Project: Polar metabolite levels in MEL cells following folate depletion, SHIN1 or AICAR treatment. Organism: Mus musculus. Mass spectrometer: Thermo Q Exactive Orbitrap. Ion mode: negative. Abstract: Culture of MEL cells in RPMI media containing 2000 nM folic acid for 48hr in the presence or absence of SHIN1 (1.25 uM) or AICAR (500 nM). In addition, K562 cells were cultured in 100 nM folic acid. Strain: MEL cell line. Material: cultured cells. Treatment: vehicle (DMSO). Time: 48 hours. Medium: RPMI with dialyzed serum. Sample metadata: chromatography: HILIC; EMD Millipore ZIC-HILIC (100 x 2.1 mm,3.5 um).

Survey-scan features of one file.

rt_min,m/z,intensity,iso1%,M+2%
10.06,179.019,9.6e4,-,-
10.06,164.067,8.2e4,-,-
10.06,294.082,8.2e4,-,-
10.06,181.014,7.6e4,-,-
10.06,259.056,7.5e4,-,-
10.06,156.030,7.2e4,-,-
10.06,361.041,7.2e4,-,-
10.06,522.090,7.1e4,-,-
10.10,229.011,1.0e6,-,-
10.10,277.056,8.1e5,-,-
10.10,201.004,5.3e5,-,-
10.10,229.035,5.0e5,12,-
10.10,351.102,4.8e5,11,-
10.10,268.030,4.5e5,-,-
10.10,160.025,4.3e5,-,-
10.10,306.046,3.8e5,-,-
10.10,302.051,3.5e5,-,-
10.10,329.120,3.3e5,-,-
10.10,409.098,2.4e5,-,-
10.10,282.083,2.2e5,-,-
10.10,509.101,2.1e5,30,-
10.10,190.052,2.0e5,-,-
10.10,411.068,1.9e5,-,-
10.10,278.050,1.8e5,-,-
10.10,246.062,1.8e5,-,-
10.10,300.048,1.7e5,-,-
10.10,204.036,1.7e5,-,-
10.10,165.053,1.6e5,-,-
10.10,448.103,1.5e5,-,-
10.10,319.030,1.5e5,-,-
10.10,103.999,1.3e5,-,-
10.10,198.040,1.2e5,-,-
10.10,131.035,1.2e5,-,-
10.10,299.052,1.2e5,-,-
10.10,267.033,1.1e5,-,-
10.10,74.994,1.1e5,-,-
10.10,321.094,1.0e5,-,-
10.10,289.020,9.0e4,-,-
10.10,240.014,8.9e4,-,-
10.10,344.083,8.5e4,-,-
